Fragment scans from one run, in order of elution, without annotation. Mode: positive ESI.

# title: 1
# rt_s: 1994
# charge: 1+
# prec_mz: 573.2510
m/z	intensidad (%)
162.1214	1.8
221.0807	1.5
227.0863	1.9
243.0493	1.6
244.0524	1.4
253.1001	4.7
271.1081	5.2
271.1663	1.7
326.1189	1.7
337.1967	1.9
343.1340	35.3
344.1378	12.5
345.1351	1.4
485.1898	2.2
501.2293	8.5
502.2302	7.2
515.2034	2.5
573.2482	100.0

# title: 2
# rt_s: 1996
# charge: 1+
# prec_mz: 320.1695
m/z	intensidad (%)
100.0464	100.0
101.0478	15.3
107.0812	9.4
125.0550	34.5
129.0169	8.1
136.9301	18.0
141.9082	13.8
142.9232	5.8
144.9319	6.7
154.8880	6.8
164.9239	4.5
169.1027	3.6
171.0695	12.2
177.2074	4.3
185.8987	13.9
227.0558	5.4
251.0703	5.1
307.1967	3.7

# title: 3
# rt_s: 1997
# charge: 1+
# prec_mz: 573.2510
m/z	intensidad (%)
145.1046	2.4
171.0352	1.9
253.1006	3.1
254.1082	3.3
269.1476	1.8
271.1125	3.9
289.1230	1.5
343.1333	40.6
343.2251	1.3
344.1378	13.5
345.1268	1.6
419.7289	1.3
457.1323	3.0
464.8018	2.2
485.1768	1.3
501.2282	15.3
502.2336	3.8
573.2494	100.0

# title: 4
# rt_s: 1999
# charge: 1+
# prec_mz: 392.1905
m/z	intensidad (%)
100.0453	23.2
119.0100	5.1
119.9298	23.3
127.0724	18.8
136.0602	100.0
148.0743	28.8
150.0480	33.2
160.0684	22.6
167.0773	12.9
186.0745	6.6
188.1900	5.1
192.8526	16.6
196.8553	10.8
245.1974	7.3
260.8847	22.0
274.1687	6.2
274.8487	10.9
319.0956	9.0

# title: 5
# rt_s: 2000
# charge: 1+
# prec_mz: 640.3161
m/z	intensidad (%)
100.0466	100.0
103.0492	8.9
119.0407	16.3
136.0601	7.2
137.0639	9.9
147.0759	4.9
226.1012	5.3
242.2850	4.8
246.1045	15.6
249.0459	4.9
283.0751	8.3
325.1155	13.7
339.1566	10.2
398.9685	5.3
503.2620	7.1
530.2950	7.9
573.2695	18.1
574.2606	22.7

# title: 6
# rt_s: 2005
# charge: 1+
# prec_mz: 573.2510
m/z	intensidad (%)
143.0663	1.3
199.0863	1.0
217.1020	1.1
229.2618	1.4
253.1105	3.8
269.1287	1.9
271.1154	2.2
274.1664	1.2
325.1200	3.2
343.1347	26.6
344.1400	6.1
365.2393	1.3
369.1697	1.1
413.1697	1.3
485.2070	2.8
501.2321	11.4
502.2285	3.7
573.2478	100.0

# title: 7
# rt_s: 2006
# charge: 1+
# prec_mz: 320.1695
m/z	intensidad (%)
100.0446	100.0
100.1174	5.0
101.0544	18.9
125.0633	21.6
131.0931	5.0
140.9222	6.9
168.0746	18.8
171.0710	21.6
176.9985	27.0
184.8939	5.7
197.8550	5.0
231.1092	20.5
233.1435	9.4
238.0227	7.0
239.0281	24.3
239.0657	6.7
256.7243	7.3
274.8438	5.1

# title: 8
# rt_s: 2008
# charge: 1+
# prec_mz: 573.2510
m/z	intensidad (%)
110.0766	1.6
129.0972	1.3
166.0577	1.7
253.1105	1.7
271.1125	3.5
289.1269	1.1
325.1229	1.2
343.1357	38.9
343.7366	1.6
344.1358	7.8
345.1442	2.2
369.1681	1.2
414.1865	1.7
457.2782	1.5
485.2059	1.9
501.2245	15.6
502.2324	6.5
573.2485	100.0

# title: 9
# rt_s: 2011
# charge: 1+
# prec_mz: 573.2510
m/z	intensidad (%)
100.0524	2.6
129.1015	1.6
155.0710	1.6
253.1068	0.9
271.1106	5.2
289.1175	1.5
307.0679	1.4
326.1259	1.0
343.1365	37.4
343.3934	1.4
344.1367	10.0
345.1464	1.7
413.1771	1.0
429.1881	1.2
485.1967	2.3
501.2292	14.0
502.2237	2.6
573.2509	100.0

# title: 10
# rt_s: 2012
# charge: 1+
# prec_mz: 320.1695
m/z	intensidad (%)
100.0135	15.8
100.0446	100.0
101.0604	12.0
107.0671	15.3
113.8679	14.7
115.0502	37.8
121.0939	23.7
125.0623	37.3
128.1602	4.7
140.8167	4.6
140.9120	7.2
144.9361	4.6
159.0832	9.7
161.0315	5.2
177.1042	12.8
188.8514	5.4
199.9087	13.0
257.0399	15.2

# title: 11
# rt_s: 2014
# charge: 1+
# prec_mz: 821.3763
m/z	intensidad (%)
110.0716	1.3
120.0787	0.7
129.1022	1.1
343.1368	1.8
344.1334	0.6
495.2504	0.5
501.2375	0.7
519.2383	0.5
591.2588	2.2
592.2648	0.6
749.3569	1.4
821.3757	100.0

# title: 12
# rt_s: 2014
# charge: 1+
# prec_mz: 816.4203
m/z	intensidad (%)
100.0464	100.0
102.0524	5.8
110.0692	5.3
117.0545	4.3
120.0756	15.6
129.1010	15.6
136.0748	9.2
143.0684	29.7
145.0861	3.8
187.0932	5.7
227.1179	4.6
231.1246	4.8
336.1192	3.9
422.2091	4.6
439.2303	4.5
443.2437	4.6
487.2369	3.9
805.9785	4.1

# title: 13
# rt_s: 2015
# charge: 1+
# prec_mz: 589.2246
m/z	intensidad (%)
124.0813	37.4
134.0973	41.8
223.1114	77.5
228.0738	45.5
239.0986	100.0
326.1211	52.3
345.1205	38.2
385.0971	36.4
435.1176	36.0
443.2082	57.3
471.1486	44.0
486.0946	42.7
493.1744	66.7
511.2967	36.0
519.2291	38.6
531.1494	45.5
571.2415	36.6
572.2909	38.1

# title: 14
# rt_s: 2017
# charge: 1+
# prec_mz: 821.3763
m/z	intensidad (%)
120.0808	0.8
129.0988	1.1
343.1354	3.0
501.2333	1.1
591.2594	1.3
592.2517	0.8
734.3176	0.6
749.3514	1.6
821.3748	100.0

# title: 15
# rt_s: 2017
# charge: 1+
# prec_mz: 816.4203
m/z	intensidad (%)
100.0465	100.0
101.0514	20.3
110.0713	10.6
111.0732	7.8
117.0515	8.8
120.0767	8.9
129.1029	8.0
133.0831	5.9
141.0506	6.4
143.0689	10.9
183.1423	6.5
226.1235	5.9
243.0938	5.7
348.1748	10.1
350.2491	6.5
510.2968	7.2
567.3496	5.6
723.3000	7.8

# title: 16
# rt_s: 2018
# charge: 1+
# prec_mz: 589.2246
m/z	intensidad (%)
113.0558	36.2
143.0824	74.6
146.1184	42.0
224.1074	46.8
247.1433	44.1
249.0926	31.1
253.0980	48.8
257.0861	35.1
267.1173	33.1
303.1411	40.3
307.0891	37.8
325.1211	33.6
343.1405	100.0
459.1870	32.8
489.2522	35.0
517.3029	32.2
519.2285	56.5
551.5801	30.5

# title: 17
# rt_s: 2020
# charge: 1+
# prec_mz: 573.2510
m/z	intensidad (%)
115.0751	0.9
123.0381	0.5
253.1011	2.3
271.1171	3.9
289.1228	0.8
325.1288	1.5
343.1343	30.2
344.1404	5.5
345.1375	1.9
413.1702	0.7
457.2095	0.6
485.1894	1.0
486.1982	1.0
501.2281	14.4
502.2310	3.4
503.2272	0.9
573.2490	100.0

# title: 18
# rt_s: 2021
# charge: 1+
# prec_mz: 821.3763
m/z	intensidad (%)
120.0787	0.6
333.1350	0.6
343.1358	1.9
501.2265	1.6
519.2387	0.6
591.2581	2.8
749.3521	1.9
750.3488	0.7
821.3741	100.0

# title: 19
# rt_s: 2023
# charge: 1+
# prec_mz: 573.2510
m/z	intensidad (%)
253.1021	1.8
271.1144	4.6
272.1115	0.8
325.1249	1.5
343.1352	31.2
344.1406	5.2
345.1407	0.6
413.1733	0.9
457.1999	0.6
485.1991	1.6
501.2297	13.9
502.2336	4.2
503.2366	1.2
573.2507	100.0

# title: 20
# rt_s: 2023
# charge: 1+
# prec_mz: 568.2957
m/z	intensidad (%)
100.0470	100.0
100.1301	1.0
101.0498	11.4
117.0499	1.1
143.0603	2.0
184.1414	1.1
197.1212	1.1
225.1437	2.0
320.1346	1.1
331.1668	1.0

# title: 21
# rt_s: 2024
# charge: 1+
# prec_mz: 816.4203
m/z	intensidad (%)
100.0476	100.0
101.0534	11.2
113.0568	4.0
117.0576	7.7
120.0800	5.2
130.1041	4.1
143.0685	32.3
145.0807	4.1
146.1121	5.2
205.1930	4.6
215.0943	4.2
216.1136	4.3
231.1269	4.1
343.1167	3.9
489.1292	4.3
515.7217	4.1
607.2679	5.5
632.7776	3.9

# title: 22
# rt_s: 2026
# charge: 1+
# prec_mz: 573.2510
m/z	intensidad (%)
253.1048	1.5
271.1131	4.4
272.1187	0.7
289.1273	0.6
325.1247	1.3
343.1355	31.7
344.1384	5.5
345.1376	0.8
413.1744	0.7
457.1985	0.6
485.2009	1.3
486.2061	0.6
501.2305	12.9
502.2339	4.0
503.2357	0.7
573.2507	100.0

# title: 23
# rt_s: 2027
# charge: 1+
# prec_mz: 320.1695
m/z	intensidad (%)
100.0471	100.0
101.0518	51.8
105.0659	35.0
109.1007	22.4
111.0393	25.9
119.0821	21.7
121.0665	25.8
129.0709	31.1
131.0920	16.5
143.0754	22.7
150.0814	17.5
156.0836	33.0
164.0719	15.3
183.1116	22.1
187.1049	32.4
195.1124	28.4
226.1366	27.8
293.1275	14.9

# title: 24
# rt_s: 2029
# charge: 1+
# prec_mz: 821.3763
m/z	intensidad (%)
184.0703	0.8
271.1100	1.3
343.1330	2.4
344.1317	0.5
361.1365	0.6
501.2267	1.2
591.2552	2.5
592.2684	0.9
733.3079	0.9
749.3508	1.7
750.3535	0.5
821.3743	100.0

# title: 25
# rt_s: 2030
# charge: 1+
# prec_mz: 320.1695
m/z	intensidad (%)
100.0476	100.0
109.0658	10.4
110.0932	13.6
119.0864	10.4
121.0645	9.8
132.0764	8.4
133.1019	7.0
135.0222	6.9
137.0936	7.0
145.1009	16.7
147.1096	9.6
153.0881	7.4
167.0829	15.7
170.0626	7.5
173.1298	7.2
231.1147	12.0
260.1628	9.0
277.0545	6.9

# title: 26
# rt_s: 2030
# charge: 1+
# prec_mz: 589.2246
m/z	intensidad (%)
103.0381	76.4
123.1163	61.3
128.0764	75.4
139.0611	100.0
183.1763	82.7
193.1259	71.7
196.1171	70.6
237.0761	65.9
271.1155	69.2
277.1141	99.1
285.1451	79.2
288.1259	70.2
304.2096	63.4
351.1809	65.3
377.1689	61.4
404.1383	90.4
487.1326	72.9
573.3016	95.8

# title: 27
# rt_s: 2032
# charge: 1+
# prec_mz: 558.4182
m/z	intensidad (%)
115.0755	23.0
117.0907	100.0
118.0916	16.7
123.0502	9.7
125.0556	10.8
125.0889	11.9
135.0814	8.0
143.0876	7.8
174.9464	6.8
212.1164	7.4
225.1406	7.2
239.0953	12.6
251.1466	9.6
253.1195	6.9
436.0935	7.6
458.1316	7.0
463.2571	7.5
553.3655	7.3

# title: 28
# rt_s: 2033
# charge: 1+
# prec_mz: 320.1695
m/z	intensidad (%)
100.0469	100.0
100.9855	14.2
109.0298	11.8
116.9635	8.9
117.0714	23.8
118.0709	8.2
119.0816	7.7
122.9474	10.5
145.1031	7.7
148.1099	9.4
161.0765	13.0
167.0344	6.7
171.0828	7.2
171.9686	6.7
173.0931	9.8
173.1292	17.5
224.1628	9.5
235.0235	9.5

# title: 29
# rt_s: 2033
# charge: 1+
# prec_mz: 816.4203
m/z	intensidad (%)
100.0462	100.0
101.0500	12.7
107.0829	2.9
133.0832	4.5
135.0742	3.1
143.0695	22.4
184.0744	8.0
189.1544	3.2
215.0886	4.5
231.1231	6.2
259.2020	4.4
294.1508	3.2
310.0993	2.8
441.3156	2.8
462.1640	3.0
471.6750	2.8
499.1861	2.8
699.8013	4.4

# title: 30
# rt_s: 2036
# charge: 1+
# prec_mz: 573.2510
m/z	intensidad (%)
115.0751	1.3
227.0818	0.6
253.1034	1.5
271.1140	5.0
272.1125	0.5
289.1262	0.5
325.1233	1.3
343.1350	30.6
344.1398	5.5
345.1441	0.8
413.1838	0.8
457.2109	0.6
485.1997	1.8
501.2282	14.5
502.2336	4.0
503.2342	0.6
573.2509	100.0

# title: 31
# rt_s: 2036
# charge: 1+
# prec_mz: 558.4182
m/z	intensidad (%)
107.0810	11.1
113.0550	10.9
115.0753	52.6
117.0898	100.0
118.0933	18.4
133.0856	9.8
143.0218	9.9
147.1134	9.4
153.0533	13.2
169.1019	9.8
171.0818	11.7
183.1086	11.8
187.1450	9.8
190.0546	9.2
199.1668	9.4
227.1682	11.8
271.1208	8.8
494.2855	11.3

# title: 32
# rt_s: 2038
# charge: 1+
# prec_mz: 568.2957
m/z	intensidad (%)
100.0473	100.0
100.1240	1.3
101.0500	12.9
113.0547	1.4
115.0737	2.2
117.0591	1.1
143.0691	3.5
225.1598	1.2
227.1601	1.4
325.1288	1.8

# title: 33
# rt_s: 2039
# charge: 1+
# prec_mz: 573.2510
m/z	intensidad (%)
115.0733	0.6
253.1041	1.5
271.1133	3.5
272.1190	0.8
289.1211	0.7
325.1214	1.9
343.1354	30.9
344.1379	4.6
345.1480	0.8
429.2101	0.6
485.1934	1.7
501.2272	12.8
502.2302	4.4
503.2299	1.1
573.2509	100.0

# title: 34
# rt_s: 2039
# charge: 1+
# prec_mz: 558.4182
m/z	intensidad (%)
107.0826	8.1
109.0417	11.7
113.0600	8.4
115.0750	5.9
116.0772	6.4
117.0901	100.0
121.0962	10.7
125.0930	9.1
126.0877	14.2
127.0739	8.1
137.1321	7.0
171.1392	6.7
213.1209	6.5
215.1254	6.4
265.1807	5.8
278.1161	7.2
296.1567	6.0
401.1265	6.3

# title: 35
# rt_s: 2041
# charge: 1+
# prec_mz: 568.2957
m/z	intensidad (%)
100.0472	100.0
100.1165	2.0
101.0491	10.5
115.0747	1.1
117.0546	1.3
138.0494	1.1
143.0684	2.6
184.0708	1.1
225.1465	1.6
325.1288	3.8
337.1494	1.3

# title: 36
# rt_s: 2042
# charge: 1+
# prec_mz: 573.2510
m/z	intensidad (%)
115.0723	0.6
253.1034	1.8
271.1126	3.9
272.1139	0.5
289.1247	0.6
325.1243	2.0
326.1334	0.7
343.1349	29.8
344.1393	5.4
345.1369	1.5
413.1747	0.8
457.2031	0.6
485.1953	1.9
486.1990	0.7
501.2278	14.5
502.2279	3.9
503.2337	0.9
573.2495	100.0

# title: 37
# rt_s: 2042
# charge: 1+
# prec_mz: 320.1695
m/z	intensidad (%)
100.0459	100.0
100.9876	32.3
101.0523	40.2
105.0655	24.9
106.0705	22.0
118.0677	16.1
123.9791	24.7
124.0731	15.7
127.0782	21.4
145.0906	30.7
147.1109	21.4
149.0678	18.9
155.0699	21.4
190.0810	21.9
197.0255	16.1
205.1137	16.4
229.1048	21.4
279.1408	18.7

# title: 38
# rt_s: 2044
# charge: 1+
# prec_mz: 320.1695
m/z	intensidad (%)
100.0462	100.0
100.9923	13.6
101.0510	12.7
102.0484	12.2
105.0710	45.7
107.0494	11.3
109.0989	15.0
119.0889	24.5
125.0592	15.9
131.0811	8.9
141.0680	16.7
150.0568	17.2
159.0497	13.3
171.1324	11.0
179.0872	9.2
201.1093	10.8
297.1237	10.4
305.2976	12.9

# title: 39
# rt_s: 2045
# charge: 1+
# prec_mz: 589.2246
m/z	intensidad (%)
107.0850	64.1
113.0606	78.5
117.0882	56.1
125.0903	80.8
172.0742	64.8
177.0886	86.1
191.0832	60.5
197.0998	57.3
201.1246	61.7
207.1084	53.9
213.0840	100.0
289.1908	60.5
305.1946	56.1
308.3068	54.3
309.2863	60.5
325.1190	63.5
335.1743	71.0
343.1317	71.5

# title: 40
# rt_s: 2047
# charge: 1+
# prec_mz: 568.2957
m/z	intensidad (%)
100.0464	100.0
100.1113	1.9
101.0485	14.9
115.0748	3.0
119.0847	1.4
127.0795	1.4
129.0533	1.7
143.0694	5.9
156.0633	1.5
161.0817	1.3
161.1302	1.8
201.0918	1.4
223.1324	1.4
241.1198	1.9
259.1476	2.2
313.1475	1.4
325.1259	9.6
326.1240	1.5

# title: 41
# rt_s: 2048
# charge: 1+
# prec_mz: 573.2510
m/z	intensidad (%)
109.1004	1.4
115.0714	1.0
213.1220	0.8
225.1654	1.0
253.1041	2.7
271.1147	2.8
289.1275	0.9
325.1240	2.2
326.1290	0.6
343.1347	30.4
344.1382	3.8
345.1421	1.8
429.1978	0.6
485.2007	0.7
501.2283	14.0
502.2312	4.1
503.2255	0.8
573.2499	100.0

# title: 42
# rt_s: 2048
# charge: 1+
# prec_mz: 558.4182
m/z	intensidad (%)
109.1013	16.4
115.0791	11.8
117.0892	100.0
121.0981	21.3
136.0806	12.3
144.1014	13.9
145.0572	16.4
169.0829	12.5
171.1363	70.8
173.1292	30.2
175.1321	14.0
197.0047	11.8
233.1470	11.8
243.2093	13.1
259.1960	11.3
307.1162	12.3
311.1256	14.6
325.1151	13.3

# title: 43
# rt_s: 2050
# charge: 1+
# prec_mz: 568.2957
m/z	intensidad (%)
100.0474	100.0
101.0545	7.5
107.0837	2.3
109.1001	4.4
113.0607	2.1
115.0735	4.0
127.0753	2.3
131.0825	2.0
133.0989	4.9
143.0676	2.7
153.0510	2.5
161.0901	2.2
183.1313	2.2
185.0972	2.8
186.0960	2.4
227.1642	3.1
272.1210	1.9
325.1257	11.9

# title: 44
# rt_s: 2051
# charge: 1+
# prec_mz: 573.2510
m/z	intensidad (%)
100.0463	1.3
105.0662	1.4
107.0832	0.6
171.0744	0.6
171.1369	0.6
253.1013	1.5
254.1080	1.0
269.0909	0.8
271.1149	4.7
325.1221	2.2
343.1343	33.4
344.1397	4.6
345.1490	0.9
485.1974	2.2
486.1988	0.7
501.2277	15.2
502.2316	5.1
573.2496	100.0

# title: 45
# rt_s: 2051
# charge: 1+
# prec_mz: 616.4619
m/z	intensidad (%)
101.0949	7.0
115.0748	23.8
117.0907	100.0
118.0911	7.8
119.0921	4.0
159.0421	8.2
167.0788	3.8
175.1307	16.1
183.0770	3.8
189.0383	4.0
201.0882	4.9
239.1053	4.7
280.0391	3.7
325.1153	6.8
339.1779	3.8
371.0959	4.9
372.8202	11.3
397.1762	4.1

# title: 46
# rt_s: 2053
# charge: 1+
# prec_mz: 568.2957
m/z	intensidad (%)
100.0468	100.0
101.0484	14.4
103.0739	2.4
105.0659	2.2
109.0981	4.0
110.0988	2.1
115.0732	2.3
116.0661	2.7
129.0576	3.1
133.0983	2.8
137.0488	2.3
143.0675	6.9
147.1174	2.1
183.1366	8.7
187.0788	2.8
263.1871	2.3
325.1186	9.5
568.2896	2.5

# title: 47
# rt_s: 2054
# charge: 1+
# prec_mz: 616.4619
m/z	intensidad (%)
101.0977	3.7
113.0568	5.1
115.0733	20.2
116.0751	5.9
117.0897	100.0
118.0933	6.0
133.0703	3.1
145.1038	2.6
146.0428	3.8
157.1210	3.9
160.0816	2.7
173.1360	2.7
175.1270	7.1
179.0745	3.7
184.0755	2.7
219.0784	2.8
237.0639	3.3
372.8155	7.4

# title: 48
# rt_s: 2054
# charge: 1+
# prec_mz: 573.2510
m/z	intensidad (%)
109.1007	1.3
115.0755	1.0
117.0662	0.8
227.1343	0.9
253.1016	1.7
271.1112	4.3
291.1245	0.9
325.1216	3.3
326.1261	0.8
343.1347	28.0
344.1384	5.5
345.1425	1.3
413.1785	1.7
485.1980	1.5
501.2278	11.2
502.2294	4.2
503.2355	0.9
573.2501	100.0

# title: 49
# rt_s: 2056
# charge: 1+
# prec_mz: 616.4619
m/z	intensidad (%)
101.0968	4.7
107.0846	2.9
115.0745	11.9
117.0902	100.0
118.0927	4.6
133.0959	4.0
135.0776	4.3
135.1085	4.4
141.0897	3.5
149.0604	2.9
157.1192	3.8
173.1113	3.1
175.1263	3.0
201.0983	3.7
245.0847	2.9
306.2950	3.3
310.3055	3.7
372.8253	4.9

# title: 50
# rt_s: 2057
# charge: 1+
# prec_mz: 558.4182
m/z	intensidad (%)
107.0838	6.6
109.0987	3.5
115.0701	3.8
117.0916	10.1
119.0838	4.3
131.0844	6.4
133.0893	5.3
147.1217	6.5
171.1374	100.0
172.1392	7.0
173.1309	11.8
191.1062	3.7
191.1393	4.6
217.1903	3.8
240.1015	3.3
243.2100	9.4
261.1216	4.6
325.1208	3.5

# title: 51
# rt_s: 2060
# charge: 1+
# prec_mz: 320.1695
m/z	intensidad (%)
100.0443	100.0
101.0375	44.6
107.0827	21.0
109.1029	26.7
110.0958	18.1
119.0837	35.2
121.0361	25.0
125.0583	31.4
126.0647	19.5
129.0666	53.1
135.0739	18.9
144.0861	20.3
179.0757	19.6
185.1252	21.4
194.0618	30.1
231.1155	20.0
270.0911	26.2
279.2834	17.0

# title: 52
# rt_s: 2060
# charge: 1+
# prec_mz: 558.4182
m/z	intensidad (%)
105.0670	8.2
109.0989	10.7
113.0543	5.4
115.0775	5.1
117.0934	8.8
119.0851	14.2
121.1034	6.1
127.1133	7.3
133.0842	5.0
151.1066	5.6
159.1123	9.0
171.1364	100.0
172.1432	17.3
173.1312	19.7
189.1228	8.3
243.2089	10.9
387.2282	5.4
389.2480	6.9

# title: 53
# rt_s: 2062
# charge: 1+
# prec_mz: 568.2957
m/z	intensidad (%)
100.0464	100.0
100.1263	2.1
101.0479	11.0
105.0474	2.4
105.0680	2.5
115.0726	2.8
116.0716	2.3
125.0581	3.9
143.0671	3.2
147.0826	2.2
149.1254	4.2
184.0680	3.8
235.1411	2.2
237.1311	2.0
271.1144	2.9
310.1869	2.0
325.1212	13.3
343.1330	2.8

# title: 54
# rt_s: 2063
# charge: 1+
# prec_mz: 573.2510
m/z	intensidad (%)
105.0668	0.8
107.0845	1.3
109.0997	1.3
115.0729	2.1
253.1062	1.4
263.1127	1.5
271.1111	4.1
272.1140	0.8
291.1050	1.8
325.1216	2.2
343.1348	29.6
344.1445	7.7
345.1438	1.3
485.1962	1.7
501.2307	15.7
502.2303	3.8
503.2732	0.8
573.2495	100.0

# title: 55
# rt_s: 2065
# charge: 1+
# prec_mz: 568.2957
m/z	intensidad (%)
100.0467	100.0
101.0521	10.5
109.1008	2.7
119.0854	3.3
135.1165	4.2
137.0541	3.6
139.1072	2.6
161.0674	2.6
173.1290	2.7
183.1256	2.6
184.0706	4.0
195.0998	3.6
199.0784	2.6
225.1288	3.6
236.1471	3.7
255.1027	3.4
325.1269	9.3
568.2984	2.8

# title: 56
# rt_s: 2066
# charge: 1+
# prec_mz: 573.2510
m/z	intensidad (%)
100.0466	1.3
133.0919	1.1
184.0711	1.9
217.1581	1.0
253.1001	2.2
271.1127	6.7
291.0963	1.3
325.1208	1.3
329.1723	1.1
343.1346	31.8
344.1341	6.9
345.1306	1.0
429.2060	1.2
485.2054	1.2
501.2270	13.7
502.2328	3.8
503.3152	2.2
573.2491	100.0

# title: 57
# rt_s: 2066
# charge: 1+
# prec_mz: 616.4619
m/z	intensidad (%)
100.0444	12.6
109.1009	8.7
113.0574	25.6
115.0764	14.7
116.0789	8.6
117.0895	100.0
118.0938	23.2
123.0422	11.2
133.0859	10.2
163.1497	11.4
175.1372	9.0
215.1020	9.2
233.1189	10.6
261.1552	11.6
283.2604	15.5
307.1664	15.5
325.1292	14.1
360.1657	8.2

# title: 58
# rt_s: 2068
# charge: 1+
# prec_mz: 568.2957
m/z	intensidad (%)
100.0474	100.0
101.0489	4.7
103.0715	2.3
110.0994	2.9
113.0603	2.4
115.0745	4.7
121.1042	2.5
125.0576	1.9
127.0724	3.7
135.1142	1.9
137.0822	3.8
143.0699	1.8
151.0728	2.2
187.1289	1.8
199.1312	3.7
222.1478	2.0
288.1408	2.0
325.1280	2.0

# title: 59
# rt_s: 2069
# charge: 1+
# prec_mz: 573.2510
m/z	intensidad (%)
100.0469	1.8
119.0831	1.5
133.0843	1.2
147.1166	2.1
173.0732	1.2
253.1034	1.4
271.1140	4.4
291.1014	2.3
325.1199	2.1
343.1335	33.9
344.1366	5.6
345.1448	2.4
429.2090	1.7
485.1946	2.2
501.2289	15.3
502.2269	4.5
503.3140	1.4
573.2488	100.0

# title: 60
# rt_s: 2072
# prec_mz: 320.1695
m/z	intensidad (%)
100.0491	78.7
101.0497	43.1
105.0682	100.0
107.0496	20.6
109.0955	17.5
119.0907	27.9
125.0559	31.1
128.0585	25.4
131.0847	53.7
132.0883	18.2
133.0552	39.3
133.0994	36.2
137.0181	31.1
145.0660	24.8
169.0992	27.5
179.0776	15.7
205.0806	19.7
224.0691	21.6

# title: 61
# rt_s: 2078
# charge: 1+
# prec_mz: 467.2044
m/z	intensidad (%)
121.0964	3.6
123.1119	4.1
131.0810	6.1
132.9836	7.7
133.0952	7.7
149.0561	3.8
175.1024	6.2
183.1108	6.9
195.1136	3.9
198.1046	3.6
198.9631	100.0
200.9615	6.8
201.9608	4.2
224.9476	7.7
242.9524	27.3
243.9566	4.9
311.0821	13.8
355.0781	5.4

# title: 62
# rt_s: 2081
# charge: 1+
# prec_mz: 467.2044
m/z	intensidad (%)
100.0486	6.3
107.0842	8.3
109.1008	3.7
116.9939	5.4
119.0826	4.8
120.0847	3.7
132.9847	8.7
133.1004	8.1
136.1119	3.9
138.0837	5.2
158.1022	6.1
175.1186	4.7
198.9639	100.0
200.9622	9.5
224.9332	3.7
229.1547	4.5
242.9556	32.4
311.0896	11.9

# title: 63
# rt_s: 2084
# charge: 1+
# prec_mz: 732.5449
m/z	intensidad (%)
101.0948	6.1
115.0737	12.7
117.0901	100.0
118.0943	4.9
119.0854	1.9
124.9972	5.5
133.0887	2.1
157.1211	2.8
175.1311	6.4
184.0719	64.6
185.0735	12.8
233.1731	3.2
255.1043	2.1
310.1832	2.7
325.1254	7.0
327.1758	1.9
427.1776	2.4
451.2448	2.0

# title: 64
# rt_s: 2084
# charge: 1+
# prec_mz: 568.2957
m/z	intensidad (%)
100.0479	100.0
101.0520	8.2
104.1025	4.6
107.0860	7.8
113.0589	6.7
117.0548	8.2
121.0977	7.1
133.0866	4.6
146.0631	5.8
153.0474	5.2
157.0985	8.1
184.0685	7.7
185.0959	4.6
198.1472	6.2
203.1093	7.6
233.1209	4.9
239.0973	4.7
299.0546	4.7

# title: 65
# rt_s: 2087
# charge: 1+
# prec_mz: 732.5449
m/z	intensidad (%)
101.0607	4.5
101.0954	11.0
107.0820	2.2
109.1012	2.9
115.0735	10.7
117.0902	96.6
118.0927	8.7
124.9967	2.9
135.1163	2.8
175.1339	10.0
184.0716	100.0
184.2383	2.2
185.0754	5.7
186.0724	4.2
291.2096	2.9
325.1190	12.3
439.2283	2.5
478.3291	2.2

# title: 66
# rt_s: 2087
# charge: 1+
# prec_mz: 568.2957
m/z	intensidad (%)
100.0473	100.0
101.0528	19.8
113.0559	9.1
113.0956	6.5
123.1145	14.0
124.0805	8.4
125.0606	6.9
128.0705	7.3
131.0800	7.9
169.0545	7.2
179.1055	9.1
214.9239	10.6
227.1214	10.5
253.1148	6.8
265.1636	6.9
315.1536	7.3
329.1801	13.8
343.1468	6.5

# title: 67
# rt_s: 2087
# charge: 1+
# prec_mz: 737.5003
m/z	intensidad (%)
102.0541	1.1
109.0985	1.2
113.0577	0.6
118.0480	5.6
119.0763	0.5
123.1199	1.0
133.0890	1.2
169.1017	0.5
303.1841	0.6
307.2609	4.1
308.2634	1.1
309.2798	1.2
325.1277	0.6
737.4980	100.0

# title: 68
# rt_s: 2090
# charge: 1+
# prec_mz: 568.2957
m/z	intensidad (%)
100.0462	100.0
101.0561	20.3
102.0627	5.7
113.0620	7.5
115.0795	5.3
121.0994	6.1
143.0681	5.2
173.0903	5.9
175.1093	6.9
184.0763	5.9
187.1089	9.5
199.1422	5.3
214.1196	5.9
215.1248	8.1
235.1485	8.7
281.1371	5.9
283.2634	11.8
299.0465	6.1

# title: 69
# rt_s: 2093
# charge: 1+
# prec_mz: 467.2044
m/z	intensidad (%)
105.0694	4.6
107.0497	5.0
107.0849	5.1
109.0621	6.7
109.1002	7.6
132.9871	5.6
133.0960	8.4
159.1161	8.5
170.0663	5.5
196.1159	5.9
198.9649	100.0
200.9602	11.5
210.8690	5.0
242.9507	29.7
255.1691	5.5
309.2399	5.4
311.0817	13.2
312.0984	7.0

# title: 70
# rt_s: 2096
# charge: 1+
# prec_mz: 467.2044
m/z	intensidad (%)
107.0840	7.2
123.1142	8.9
126.0943	5.2
132.9818	15.6
142.0742	5.6
156.9790	6.2
157.1009	7.8
159.0737	4.9
183.1103	6.5
198.9629	100.0
199.9659	5.7
200.9606	6.3
211.1461	6.3
214.1644	5.0
242.9514	43.9
305.1813	5.0
311.0854	12.2
355.0737	5.4

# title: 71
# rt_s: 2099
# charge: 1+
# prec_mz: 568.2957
m/z	intensidad (%)
100.0473	100.0
101.0598	38.4
117.0533	5.9
119.0856	3.1
121.0998	11.0
126.0990	2.9
147.1103	3.0
159.1157	3.3
185.1003	3.3
189.1277	3.0
199.1283	3.8
233.1291	3.1
234.1018	3.8
249.0875	5.2
283.2592	4.9
289.0599	3.9
305.1957	4.1
312.3037	5.0

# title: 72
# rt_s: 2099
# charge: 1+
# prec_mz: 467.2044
m/z	intensidad (%)
111.0817	4.7
119.0836	5.2
121.0980	4.6
163.0311	4.9
167.0813	5.2
171.1189	5.1
173.1293	5.5
185.1327	6.3
186.1018	4.9
198.9629	100.0
199.1292	6.2
199.9594	7.8
200.9561	7.8
242.9515	15.3
260.1180	5.7
261.1024	6.4
325.1102	5.2
355.0758	10.3

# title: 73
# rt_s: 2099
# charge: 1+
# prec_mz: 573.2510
m/z	intensidad (%)
111.0794	1.4
121.0907	1.5
126.9699	1.4
210.0932	2.1
215.1255	1.7
239.0900	2.0
243.1212	2.0
253.1052	1.4
271.1185	3.5
284.2623	1.8
325.1253	3.3
343.1366	35.4
344.1385	7.8
485.1925	2.0
501.2310	15.8
502.2296	5.7
503.2410	2.3
573.2489	100.0

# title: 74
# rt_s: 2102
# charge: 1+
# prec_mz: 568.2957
m/z	intensidad (%)
100.0476	100.0
101.0560	24.2
133.0969	4.7
151.1066	4.0
161.1312	5.2
163.0091	4.4
171.0766	5.4
174.9333	5.2
197.1466	4.1
217.1182	5.2
229.1195	5.0
269.1084	4.9
279.1952	5.4
280.1980	3.9
287.1507	4.1
299.1558	4.9
301.1823	4.1
325.1265	4.6

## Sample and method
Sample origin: Homo sapiens
Instrument: 6530 QTOF
Sample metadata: time: 30 min
Title: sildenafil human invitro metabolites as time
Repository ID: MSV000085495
